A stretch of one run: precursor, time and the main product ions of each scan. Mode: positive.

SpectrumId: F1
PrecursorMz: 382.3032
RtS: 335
mz_array: [69.0715, 81.0709, 83.0491, 85.0279, 86.0324, 95.0865, 105.0709, 107.0840, 109.0999, 121.0997, 123.1176, 144.1031, 161.1313, 203.1776]
intensity_array: [1052, 957, 614, 9999, 825, 1139, 533, 854, 1191, 898, 2162, 1789, 752, 723]

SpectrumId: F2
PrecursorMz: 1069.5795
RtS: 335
mz_array: [145.0498, 147.0653, 309.1179, 365.3244, 405.3521, 423.3621, 424.3663, 567.4017, 568.4142, 582.3914, 599.3915, 725.4428, 743.4387, 761.4398]
intensity_array: [3178, 665, 729, 508, 1485, 9999, 2678, 4489, 567, 534, 632, 645, 547, 508]

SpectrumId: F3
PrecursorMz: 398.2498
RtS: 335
mz_array: [94.0529, 119.0149, 165.0309, 223.0474, 241.0686, 255.0401, 257.0544, 273.0492, 288.1165, 315.0834, 381.0676, 383.0590]
intensity_array: [3465, 5887, 4115, 2684, 4244, 2468, 3809, 4502, 2815, 2642, 9999, 2642]

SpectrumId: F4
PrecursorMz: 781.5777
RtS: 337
mz_array: [337.2514, 345.1535, 355.2618, 356.2670, 357.2220, 357.2779, 358.2835, 373.2724, 374.2764, 391.2854, 486.7132]
intensity_array: [1505, 578, 8095, 2507, 536, 2907, 884, 9999, 3044, 6342, 612]

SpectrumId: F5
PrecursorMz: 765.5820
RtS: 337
mz_array: [123.1186, 337.2529, 338.2543, 355.2633, 356.2678, 357.2790, 358.2793, 359.2869, 373.2753, 374.2773, 375.2797, 391.2871, 392.2841, 475.1737]
intensity_array: [514, 1341, 525, 6127, 1533, 9999, 2671, 759, 5810, 982, 649, 1964, 951, 1180]

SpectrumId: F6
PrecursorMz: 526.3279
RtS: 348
mz_array: [136.0397, 161.1320, 177.1248, 191.1448, 199.1481, 213.1638, 236.0927, 319.2408, 337.2531, 355.2605, 490.2933, 491.2965, 508.3076, 509.3065]
intensity_array: [1587, 2500, 1535, 2002, 2037, 1583, 3933, 2612, 6498, 2206, 6308, 2759, 9999, 3811]

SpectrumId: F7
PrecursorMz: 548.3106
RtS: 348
mz_array: [173.1367, 282.3370, 530.2769, 531.2907]
intensity_array: [5000, 4392, 9999, 5453]

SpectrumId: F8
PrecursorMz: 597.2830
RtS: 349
mz_array: [227.1266, 279.1118, 286.1279, 297.1235, 298.1278, 299.1399, 300.1391, 311.1398, 312.1415, 313.1541, 523.2488, 524.2418, 579.2655, 580.2605]
intensity_array: [642, 1285, 485, 7865, 1669, 1373, 554, 9999, 1832, 561, 510, 516, 661, 523]

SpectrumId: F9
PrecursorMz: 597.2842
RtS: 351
mz_array: [166.0854, 191.1106, 237.0701, 241.1332, 256.1373, 279.1109, 280.8774, 297.1251, 298.1259, 299.1388, 311.1386, 312.1446, 330.1708, 331.1620]
intensity_array: [1222, 854, 890, 759, 830, 783, 890, 9653, 2100, 1957, 9999, 1555, 961, 913]

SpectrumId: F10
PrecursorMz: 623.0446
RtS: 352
mz_array: [289.9449, 290.9272, 331.9523, 393.9713, 413.9775, 415.9727, 455.9886, 457.9880, 475.9951, 477.9885, 478.9859, 540.0060, 541.0114, 558.0167]
intensity_array: [838, 731, 783, 2482, 1504, 1718, 1820, 678, 2238, 4588, 761, 9999, 845, 3108]

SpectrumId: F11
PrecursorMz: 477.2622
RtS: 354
mz_array: [395.2262, 396.2325, 413.2371, 414.2376, 431.2476, 432.2513, 433.2502, 449.2577, 450.2604, 451.2633, 467.2684, 468.2711]
intensity_array: [1606, 422, 2661, 657, 8354, 2223, 304, 9999, 3383, 627, 1788, 546]

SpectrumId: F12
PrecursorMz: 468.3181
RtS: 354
mz_array: [86.0955, 104.1061, 125.0006, 184.0742, 285.2456, 395.2292, 413.2319, 431.2490, 432.2498, 449.2571, 450.2627]
intensity_array: [942, 3625, 1107, 9999, 500, 312, 795, 1136, 607, 1505, 550]

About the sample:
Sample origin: Homo sapiens
MS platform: maXis
Preparation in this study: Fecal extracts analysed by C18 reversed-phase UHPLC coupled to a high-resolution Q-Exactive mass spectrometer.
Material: feces
Clinical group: ulcerative colitis
Title: IBD Severity Part 2 Human Samples
Accession: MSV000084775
